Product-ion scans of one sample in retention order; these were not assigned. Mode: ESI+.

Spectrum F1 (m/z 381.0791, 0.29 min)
strong (>30%): 381.078
medium (5-30%): 163.058 166.045 200.037 201.012 203.056
weak (<5%): 85.029 116.067 117.063 126.984 145.050 147.063 175.126 204.981 219.030 234.991 241.951 294.994 318.176 327.019

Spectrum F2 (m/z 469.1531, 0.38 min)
strong (>30%): 231.076 261.054
medium (5-30%): 117.089 144.100 168.975 208.003 215.000 217.977 232.099 235.958 244.049 244.989 257.105 259.101 270.858 289.978
weak (<5%): 262.063

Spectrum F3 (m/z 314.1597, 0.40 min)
strong (>30%): 121.063 314.163
medium (5-30%): 91.060 122.066 145.052 149.063 195.971 234.969
weak (<5%): 150.074

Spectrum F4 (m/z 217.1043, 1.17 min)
strong (>30%): 217.107
medium (5-30%): 105.031
weak (<5%): 98.974 130.993 143.996 144.982 161.056 163.111 166.045 174.989 179.006 187.964 201.079 202.029 205.990

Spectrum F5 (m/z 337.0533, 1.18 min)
strong (>30%): 337.054
medium (5-30%): 105.031 111.116 156.983 163.038 169.018 177.058 184.032 187.024 200.063 212.976 232.941 233.017 248.997 261.142 264.005 264.909 267.008 270.983 274.878 313.005
weak (<5%): 335.018

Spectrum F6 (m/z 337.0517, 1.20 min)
strong (>30%): 337.054
medium (5-30%): 105.021 106.018 142.998 149.062 163.029 201.070 216.019 224.911 233.111 235.015 235.060 236.928 252.000 257.010 273.026 274.986 291.944 319.026
weak (<5%): 241.019 282.029 309.009

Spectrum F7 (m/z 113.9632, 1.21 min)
strong (>30%): 113.962
medium (5-30%): 90.946

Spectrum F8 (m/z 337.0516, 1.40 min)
strong (>30%): 337.054
medium (5-30%): 146.030 177.054 215.017 236.989 245.009 265.016 270.017 307.061
weak (<5%): 105.034 143.005 148.044 169.023 181.113 219.017 233.083 255.041 280.927 302.162 319.037 319.071 331.050

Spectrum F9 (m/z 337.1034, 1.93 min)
strong (>30%): 337.106
medium (5-30%): 85.029 159.002 160.009 163.019 177.056 214.042 245.965 251.011 261.004 263.929 283.100 286.095 296.807 298.003 302.951 317.911 319.056 320.985 332.064 333.079 335.019

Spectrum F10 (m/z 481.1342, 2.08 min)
strong (>30%): 151.037 165.015 297.057 361.088 385.090 445.111 463.117
medium (5-30%): 177.053 193.048 195.036 196.023 231.025 235.009 313.077 315.068 343.084 362.097 372.237 428.101 463.014 464.122 481.136

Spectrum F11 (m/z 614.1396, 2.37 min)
strong (>30%): 287.055
medium (5-30%): 150.045 151.017 190.020 203.026 288.069 290.233 303.051 309.036 324.989 325.021 331.099 343.004 343.027 345.010 361.025 365.005 379.032 386.062 449.099 487.053 595.167

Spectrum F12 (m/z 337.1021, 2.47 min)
strong (>30%): 337.104
medium (5-30%): 143.119 163.033 177.156 199.039 202.104 235.025 239.023 246.992 251.040 267.056 273.077 283.055 287.052 289.993 291.996 297.981 301.056 306.033 309.013 330.061 335.061

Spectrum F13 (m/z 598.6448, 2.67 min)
strong (>30%): 200.994 271.056 272.059 281.030 287.054 309.015 331.098 345.044 401.105 421.422 433.115 523.348 523.546 558.031
medium (5-30%): 211.921 229.039 275.091 362.930 364.042 427.127 432.447 434.118

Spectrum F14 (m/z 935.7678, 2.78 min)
strong (>30%): 303.085 341.037 377.052 476.115 630.165 630.672 667.153
medium (5-30%): 153.019 177.054 304.087 316.075 359.050 396.076 401.080 449.153 465.119 465.144 503.081 649.141 668.160 685.168 685.213

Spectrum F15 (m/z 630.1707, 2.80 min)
strong (>30%): 153.018 303.083 449.144 476.116
medium (5-30%): 85.029 129.055 147.062 177.056 281.068 301.067 304.085 323.062 331.083 331.109 359.041 377.050 378.064 395.069 463.131 465.137 475.102 484.118

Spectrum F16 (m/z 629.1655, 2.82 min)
strong (>30%): 286.044 301.071 302.080 303.082 375.043 465.148 609.169
medium (5-30%): 137.053 154.018 185.053 319.065 357.026 377.053 393.048 399.042 463.129 476.113 477.133 503.071 563.985 567.648 573.605

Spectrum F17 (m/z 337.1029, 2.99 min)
strong (>30%): 337.106
medium (5-30%): 112.076 163.039 172.999 177.051 179.942 209.958 219.003 221.011 261.023 268.982 270.867 274.085 277.999 281.998 283.097 302.109 303.044 307.310 309.899 314.995 331.219

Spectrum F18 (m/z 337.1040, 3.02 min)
strong (>30%): 337.102
medium (5-30%): 129.050 147.043 159.969 177.057 205.011 231.013 239.028 243.029 250.042 277.912 279.017 279.903 282.998 291.139 297.933 307.955 316.024 316.830 317.977 324.044 329.014

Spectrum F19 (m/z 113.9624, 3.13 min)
strong (>30%): 90.947 113.962
medium (5-30%): 100.942

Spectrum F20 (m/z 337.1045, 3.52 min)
strong (>30%): 337.103
medium (5-30%): 124.989 127.038 135.113 143.085 145.052 147.007 147.105 149.911 168.956 177.049 228.076 235.008 276.265 284.098 286.039 289.261 290.927 297.103 300.917 313.023 320.148

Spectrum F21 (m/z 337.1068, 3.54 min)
strong (>30%): 97.991 113.131 160.142 177.048 196.939 199.007 201.029 204.992 210.052 213.086 226.952 235.839 250.960 254.996 258.029 282.980 295.188 300.798 300.954 302.101 331.881

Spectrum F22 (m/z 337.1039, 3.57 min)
strong (>30%): 337.106
medium (5-30%): 145.030 149.058 154.998 158.995 177.058 177.929 193.037 216.112 219.924 223.123 224.038 244.989 258.081 259.104 261.030 261.831 294.987 318.965 328.038 330.195
weak (<5%): 168.037

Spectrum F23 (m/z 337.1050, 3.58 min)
strong (>30%): 337.106
medium (5-30%): 145.029 147.113 163.062 177.051 213.867 246.190 248.846 251.930 256.924 257.914 259.926 292.982 294.090 303.041 312.892 313.018 332.220 332.948
weak (<5%): 234.990 266.011 318.281

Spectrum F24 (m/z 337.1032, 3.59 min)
strong (>30%): 337.103
medium (5-30%): 85.100 97.029 101.061 109.032 166.946 177.051 179.022 230.981 235.034 238.872 248.064 261.016 278.025 279.973 295.047 304.956 319.934 320.889 331.124 331.736 334.017

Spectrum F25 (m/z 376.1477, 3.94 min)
strong (>30%): 376.149
medium (5-30%): 98.972 133.064 146.995 156.885 205.919 210.958 240.967 244.956 254.047 261.063 264.963 276.106 301.205 324.125 327.797 345.057 345.938 358.120 359.115 362.653 374.157

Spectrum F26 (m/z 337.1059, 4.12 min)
strong (>30%): 337.103
medium (5-30%): 117.993 143.091 149.052 165.021 168.087 176.017 177.055 193.131 215.114 225.056 239.053 247.034 259.063 289.040 296.956 299.902 302.984 309.130 313.065 316.891 327.124

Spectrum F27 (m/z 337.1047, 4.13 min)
strong (>30%): 337.102
medium (5-30%): 174.983 178.060 179.070 189.108 200.966 208.996 213.953 222.096 231.049 257.148 258.892 259.896 265.121 267.176 269.040 269.877 274.896 301.067 307.953 326.091 327.056

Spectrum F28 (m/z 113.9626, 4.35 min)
strong (>30%): 113.962
medium (5-30%): 100.942

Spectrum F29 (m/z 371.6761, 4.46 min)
strong (>30%): 371.678
medium (5-30%): 120.078 199.083 230.117 234.883 242.114 287.065 292.139 300.141 313.913 315.085 318.654 328.177 329.669 349.662 350.162 353.669 358.113 362.677
weak (<5%): 82.023 190.023 268.322

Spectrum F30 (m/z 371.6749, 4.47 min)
strong (>30%): 343.082 371.673
medium (5-30%): 83.084 123.052 128.039 149.018 181.014 184.041 212.083 297.065 299.051 299.139 327.053 337.857 340.653 342.069 342.672 344.086 349.658 357.106 359.252 360.111

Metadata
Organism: Citrus sinensis
Acquired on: maXis 4G
Material: leaf
Strain: Valencia orange
Extract: ethanol
Dataset: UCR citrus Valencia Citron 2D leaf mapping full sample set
